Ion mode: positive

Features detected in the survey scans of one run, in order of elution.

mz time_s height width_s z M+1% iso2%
455.277 1043 3.3e1 9 - - -
719.662 1043 2.9e1 5 - - -
574.479 1044 7.1e1 4 - - -
704.639 1044 6.4e1 3 - - -
593.536 1044 6.3e1 5 - - -
430.889 1044 5.9e1 19 - - -
601.492 1044 4.8e1 4 - - -
558.459 1044 4.2e1 6 - - -
575.473 1044 3.9e1 4 - - -
634.824 1044 2.7e1 8 - - -
492.416 1044 2.3e1 2 - - -
605.522 1044 6.8e1 6 - - -
591.520 1044 5.6e1 7 - - -
657.559 1044 4.8e1 6 - - -
510.467 1044 4.8e1 4 - - -
555.522 1044 3.8e1 5 - - -
547.455 1044 3.3e1 7 - - -
304.957 1044 3.0e1 6 - - -
607.548 1045 8.0e1 14 - - -
536.476 1045 6.6e1 24 - - -
581.522 1045 6.1e1 5 - - -
273.159 1045 5.0e1 11 - - -
522.470 1045 4.7e1 4 - - -
546.456 1045 4.5e1 8 - - -
537.470 1045 3.3e1 4 - - -
740.627 1045 3.1e1 4 - - -
495.445 1045 1.8e1 10 - - -
616.516 1045 7.7e1 6 - - -
651.600 1045 7.3e1 6 - - -
621.568 1045 5.6e1 3 - - -
683.576 1045 4.7e1 4 - - -
182.189 1045 3.8e1 10 - - -
752.667 1045 2.4e1 3 - - -
783.600 1045 1.6e1 4 - - -
678.624 1046 8.2e1 10 - - -
504.411 1046 2.1e1 5 - - -
339.325 1046 1.9e1 7 - - -
694.620 1046 7.2e1 6 - - -
613.455 1046 5.9e1 4 - - -
643.549 1046 4.5e1 6 - - -
673.588 1046 4.5e1 8 - - -
146.982 1046 2.9e1 21 - - -
751.639 1046 2.5e1 5 - - -
757.647 1046 2.3e1 4 - - -
543.430 1046 2.3e1 4 - - -
833.392 1046 2.2e1 2 - - -
452.380 1046 1.6e1 4 - - -
865.426 1047 7.5e1 3 - - -
579.516 1047 6.7e1 4 - - -
716.617 1047 5.2e1 15 - - -
685.565 1047 4.0e1 4 - - -
506.422 1047 3.4e1 5 - - -
626.612 1047 2.9e1 2 - - -
660.585 1047 8.6e1 20 - - -
676.606 1047 8.2e1 16 1 57 -
691.352 1047 6.6e1 5 - - -
1021.552 1047 5.9e1 10 - - -
657.550 1047 4.7e1 11 - - -
601.500 1047 4.4e1 4 - - -
527.493 1047 3.2e1 5 - - -
687.615 1047 3.1e1 4 - - -
776.713 1047 1.9e1 4 - - -
680.631 1048 6.3e1 5 - - -
556.533 1048 4.3e1 5 - - -
572.479 1048 4.1e1 6 - - -
573.463 1048 3.4e1 8 - - -
802.713 1048 2.5e1 5 - - -
537.880 1048 2.2e1 4 - - -
103.960 1048 1.9e1 6 - - -
529.402 1048 1.9e1 6 - - -
530.795 1048 1.7e1 3 - - -
590.519 1048 8.8e1 4 - - -
591.508 1048 6.3e1 5 - - -
553.508 1048 4.9e1 12 - - -
575.482 1048 4.8e1 20 - - -
585.454 1048 3.0e1 6 - - -
654.646 1048 2.6e1 4 - - -
605.849 1048 2.1e1 4 - - -
562.488 1049 7.4e1 13 - - -
603.505 1049 6.3e1 4 - - -
675.612 1049 5.2e1 3 - - -
549.470 1049 4.6e1 8 - - -
598.474 1049 3.1e1 5 - - -
519.421 1049 2.5e1 11 - - -
688.607 1049 8.2e1 14 - - -
601.490 1049 5.4e1 8 - - -
144.982 1049 4.8e1 6 - - -
534.452 1049 4.7e1 7 - - -
669.548 1049 4.1e1 6 - - -
558.461 1049 3.1e1 6 - - -
687.481 1049 1.8e1 6 - - -
516.418 1049 1.5e1 4 - - -
552.501 1050 7.8e1 8 - - -
644.560 1050 7.7e1 5 - - -
704.621 1050 6.4e1 3 - - -
689.609 1050 6.0e1 3 - - -
629.518 1050 5.8e1 16 - - -
589.503 1050 5.1e1 5 - - -
522.470 1050 4.6e1 7 - - -
215.121 1050 3.6e1 9 - - -
419.301 1050 3.1e1 5 - - -
768.660 1050 3.0e1 4 - - -
304.963 1050 2.7e1 6 - - -
493.414 1050 2.2e1 3 - - -
624.584 1050 8.6e1 5 - - -
740.623 1050 3.7e1 8 - - -
129.989 1050 3.6e1 5 - - -
518.435 1050 3.2e1 4 - - -
259.145 1050 2.2e1 5 - - -
652.620 1051 6.8e1 6 - - -
567.523 1051 5.4e1 10 - - -
469.896 1051 3.9e1 24 - - -
532.449 1051 2.4e1 3 - - -
490.400 1051 2.3e1 8 - - -
674.597 1051 8.5e1 32 - - -
540.512 1051 7.1e1 3 - - -
577.508 1051 5.6e1 14 - - -
799.610 1051 4.3e1 5 - - -
557.431 1051 3.3e1 11 - - -
565.508 1052 6.7e1 10 - - -
647.570 1052 6.2e1 7 - - -
642.534 1052 5.8e1 10 - - -
643.536 1052 4.9e1 10 - - -
551.499 1052 4.9e1 5 - - -
534.463 1052 4.6e1 4 - - -
455.288 1052 2.6e1 3 - - -
468.425 1052 1.9e1 5 - - -
784.677 1052 1.9e1 4 - - -
508.895 1052 1.5e1 3 - - -
692.632 1052 7.8e1 8 - - -
649.582 1052 7.3e1 6 - - -
682.577 1052 5.7e1 3 - - -
704.634 1052 5.3e1 5 - - -
615.508 1052 5.1e1 13 - - -
714.611 1052 4.9e1 12 - - -
553.501 1052 3.9e1 3 - - -
569.546 1052 3.2e1 4 - - -
413.237 1052 3.0e1 4 - - -
886.567 1052 2.6e1 4 - - -
537.855 1052 1.9e1 4 - - -
478.406 1052 1.7e1 4 - - -
678.607 1053 7.6e1 4 - - -
602.513 1053 7.3e1 17 - - -
706.643 1053 6.4e1 5 - - -
665.620 1053 6.1e1 4 - - -
589.495 1053 5.8e1 3 - - -
614.511 1053 5.6e1 9 - - -
710.620 1053 5.4e1 16 - - -
724.621 1053 4.7e1 10 - - -
512.472 1053 4.2e1 8 - - -
419.286 1053 3.2e1 3 - - -
726.632 1053 3.0e1 5 - - -
590.513 1053 8.3e1 18 - - -
644.548 1053 7.6e1 4 - - -
630.538 1053 7.2e1 11 - - -
672.584 1053 6.1e1 11 - - -
645.554 1053 5.7e1 5 - - -
666.637 1053 5.6e1 4 - - -
621.567 1053 4.9e1 6 - - -
685.582 1053 3.5e1 5 - - -
573.468 1053 3.2e1 5 - - -
772.687 1053 2.9e1 5 - - -
498.455 1053 2.7e1 5 - - -
505.405 1053 1.5e1 4 - - -
638.601 1054 8.0e1 6 - - -
591.516 1054 6.4e1 6 - - -
677.602 1054 6.2e1 9 - - -
579.518 1054 6.0e1 5 - - -
656.546 1054 5.6e1 6 - - -
698.597 1054 5.4e1 4 - - -
586.487 1054 4.5e1 10 - - -
535.454 1054 3.4e1 5 - - -
537.481 1054 3.4e1 5 - - -
217.099 1054 1.9e1 15 - - -
587.486 1054 4.7e1 5 - - -
546.456 1054 4.6e1 3 - - -
574.479 1054 4.4e1 6 - - -
182.187 1054 4.3e1 6 - - -
506.432 1054 2.8e1 7 - - -
338.327 1055 4.6e1 5 - - -
641.516 1055 4.2e1 3 - - -
712.615 1055 3.8e1 3 - - -
629.531 1055 3.7e1 5 - - -
539.488 1055 3.4e1 3 - - -
569.538 1055 2.7e1 4 - - -
521.450 1055 2.7e1 5 - - -
555.525 1055 2.3e1 4 - - -
760.705 1055 2.3e1 4 - - -
567.513 1055 6.3e1 8 - - -
563.485 1055 5.2e1 29 - - -
102.131 1055 5.0e1 7 - - -
524.483 1055 4.5e1 4 - - -
526.496 1055 4.4e1 5 - - -
186.147 1055 3.8e1 4 - - -
413.251 1055 3.8e1 3 - - -
747.630 1055 2.7e1 6 - - -
215.120 1055 2.7e1 6 - - -
762.641 1055 2.6e1 5 - - -
669.560 1056 4.5e1 8 - - -
600.489 1056 3.9e1 5 - - -
